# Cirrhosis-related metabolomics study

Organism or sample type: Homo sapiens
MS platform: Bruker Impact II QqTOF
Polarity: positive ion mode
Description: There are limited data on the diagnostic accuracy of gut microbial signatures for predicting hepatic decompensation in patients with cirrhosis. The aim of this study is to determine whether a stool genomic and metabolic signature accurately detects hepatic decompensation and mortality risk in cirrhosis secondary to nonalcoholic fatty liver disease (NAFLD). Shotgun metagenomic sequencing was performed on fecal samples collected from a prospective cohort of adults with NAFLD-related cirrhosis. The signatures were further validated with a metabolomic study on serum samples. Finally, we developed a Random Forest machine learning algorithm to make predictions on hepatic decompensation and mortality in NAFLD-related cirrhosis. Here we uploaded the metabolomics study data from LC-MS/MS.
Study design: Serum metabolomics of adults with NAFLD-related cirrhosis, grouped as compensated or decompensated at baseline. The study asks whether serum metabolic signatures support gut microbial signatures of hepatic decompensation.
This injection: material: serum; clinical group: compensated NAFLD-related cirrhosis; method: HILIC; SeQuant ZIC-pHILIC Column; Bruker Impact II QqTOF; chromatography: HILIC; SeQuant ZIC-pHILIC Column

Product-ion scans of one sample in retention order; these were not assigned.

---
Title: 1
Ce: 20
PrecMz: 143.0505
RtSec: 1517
data:
  83.0213: 1.00

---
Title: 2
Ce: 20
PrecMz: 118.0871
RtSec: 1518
data:
  118.0858: 1.00

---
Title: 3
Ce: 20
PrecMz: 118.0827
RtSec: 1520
data:
  118.0853: 1.00

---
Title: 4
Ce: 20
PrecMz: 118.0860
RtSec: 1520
data:
  118.0856: 1.00

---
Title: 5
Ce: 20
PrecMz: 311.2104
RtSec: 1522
data:
  223.1085: 1.00

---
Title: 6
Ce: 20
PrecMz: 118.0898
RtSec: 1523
data:
  118.0856: 1.00

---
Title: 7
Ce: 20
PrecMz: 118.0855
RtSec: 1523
data:
  118.0841: 1.00

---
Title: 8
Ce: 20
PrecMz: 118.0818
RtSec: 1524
data:
  118.0854: 1.00

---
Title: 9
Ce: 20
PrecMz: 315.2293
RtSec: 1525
data:
  315.2332: 1.00

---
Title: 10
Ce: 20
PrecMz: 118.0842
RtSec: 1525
data:
  118.0861: 1.00

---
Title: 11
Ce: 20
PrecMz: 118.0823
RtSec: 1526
data:
  118.0855: 1.00

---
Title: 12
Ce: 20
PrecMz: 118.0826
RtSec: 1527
data:
  118.0854: 1.00

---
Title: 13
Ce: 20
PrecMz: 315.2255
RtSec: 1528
data:
  193.1205: 1.00

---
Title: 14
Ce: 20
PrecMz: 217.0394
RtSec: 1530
data:
  116.9851: 0.43
  98.9748: 1.00

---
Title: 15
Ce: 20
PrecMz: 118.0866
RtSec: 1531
data:
  118.0850: 1.00

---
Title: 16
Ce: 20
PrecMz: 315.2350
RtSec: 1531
data:
  315.2340: 1.00

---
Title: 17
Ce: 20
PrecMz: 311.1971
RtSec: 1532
data:
  311.1997: 1.00

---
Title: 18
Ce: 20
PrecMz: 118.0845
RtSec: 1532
data:
  118.0860: 1.00

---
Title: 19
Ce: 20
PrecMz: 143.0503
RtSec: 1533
data:
  83.0206: 1.00

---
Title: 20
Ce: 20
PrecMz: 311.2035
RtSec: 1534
data:
  311.2017: 1.00

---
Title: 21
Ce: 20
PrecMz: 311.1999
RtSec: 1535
data:
  311.2000: 1.00

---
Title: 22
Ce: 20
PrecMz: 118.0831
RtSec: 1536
data:
  118.0860: 1.00

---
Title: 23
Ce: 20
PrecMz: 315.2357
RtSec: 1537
data:
  315.2329: 1.00
  193.1191: 0.62

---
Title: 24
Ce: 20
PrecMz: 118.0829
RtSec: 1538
data:
  118.0866: 1.00

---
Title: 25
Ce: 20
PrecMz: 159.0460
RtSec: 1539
data:
  98.9753: 1.00

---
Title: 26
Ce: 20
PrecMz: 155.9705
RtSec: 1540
data:
  98.9745: 1.00

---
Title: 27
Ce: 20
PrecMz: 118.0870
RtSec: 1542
data:
  118.0856: 1.00

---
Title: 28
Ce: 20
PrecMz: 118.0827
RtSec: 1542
data:
  118.0855: 1.00

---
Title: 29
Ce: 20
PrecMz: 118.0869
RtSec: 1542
data:
  118.0844: 1.00

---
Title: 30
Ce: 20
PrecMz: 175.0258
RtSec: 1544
data:
  118.0849: 1.00

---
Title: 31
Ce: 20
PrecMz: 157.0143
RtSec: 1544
data:
  98.9757: 1.00

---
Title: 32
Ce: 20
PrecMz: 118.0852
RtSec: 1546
data:
  118.0855: 1.00

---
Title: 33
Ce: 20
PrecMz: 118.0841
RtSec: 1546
data:
  118.0854: 1.00

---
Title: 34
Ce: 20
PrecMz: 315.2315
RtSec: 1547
data:
  315.2285: 1.00

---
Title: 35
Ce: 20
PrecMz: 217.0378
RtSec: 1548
data:
  116.9849: 0.34
  98.9755: 1.00

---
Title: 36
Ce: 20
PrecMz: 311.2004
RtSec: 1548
data:
  311.1981: 1.00

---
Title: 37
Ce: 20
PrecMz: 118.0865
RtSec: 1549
data:
  118.0853: 1.00

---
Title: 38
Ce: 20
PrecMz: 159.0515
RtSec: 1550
data:
  98.9747: 1.00

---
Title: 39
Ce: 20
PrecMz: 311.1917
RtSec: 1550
data:
  311.2005: 1.00

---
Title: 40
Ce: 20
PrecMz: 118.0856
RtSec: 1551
data:
  118.0858: 1.00

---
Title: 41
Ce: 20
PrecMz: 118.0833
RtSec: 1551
data:
  118.0854: 1.00

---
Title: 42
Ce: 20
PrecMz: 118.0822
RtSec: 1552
data:
  118.0851: 1.00

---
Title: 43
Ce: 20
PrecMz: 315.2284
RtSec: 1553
data:
  315.2310: 1.00

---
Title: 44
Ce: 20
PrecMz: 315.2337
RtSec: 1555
data:
  315.2321: 1.00
  193.1192: 0.78

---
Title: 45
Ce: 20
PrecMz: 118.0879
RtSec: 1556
data:
  118.0854: 1.00

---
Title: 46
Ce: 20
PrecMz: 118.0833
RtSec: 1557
data:
  118.0855: 1.00

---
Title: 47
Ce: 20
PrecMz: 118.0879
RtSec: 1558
data:
  118.0857: 1.00

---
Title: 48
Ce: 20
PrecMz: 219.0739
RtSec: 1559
data:
  116.9855: 0.52
  98.9753: 1.00

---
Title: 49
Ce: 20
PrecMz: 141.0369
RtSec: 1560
data:
  83.0213: 1.00

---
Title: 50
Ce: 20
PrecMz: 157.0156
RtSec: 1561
data:
  98.9764: 1.00

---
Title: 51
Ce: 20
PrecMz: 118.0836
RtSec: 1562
data:
  118.0851: 1.00

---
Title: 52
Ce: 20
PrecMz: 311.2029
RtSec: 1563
data:
  311.1988: 1.00

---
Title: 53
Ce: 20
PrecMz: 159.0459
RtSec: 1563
data:
  98.9753: 1.00

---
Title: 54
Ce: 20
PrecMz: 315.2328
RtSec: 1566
data:
  315.2314: 1.00

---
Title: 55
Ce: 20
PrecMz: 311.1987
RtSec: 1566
data:
  311.2019: 1.00

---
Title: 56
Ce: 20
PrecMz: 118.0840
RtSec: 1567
data:
  118.0862: 1.00

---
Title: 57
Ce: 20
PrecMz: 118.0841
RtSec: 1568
data:
  118.0856: 1.00

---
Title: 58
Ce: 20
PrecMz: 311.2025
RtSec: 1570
data:
  311.2028: 1.00

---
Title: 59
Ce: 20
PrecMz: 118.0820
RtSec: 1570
data:
  118.0854: 1.00

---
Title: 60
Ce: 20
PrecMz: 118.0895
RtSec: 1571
data:
  118.0849: 1.00
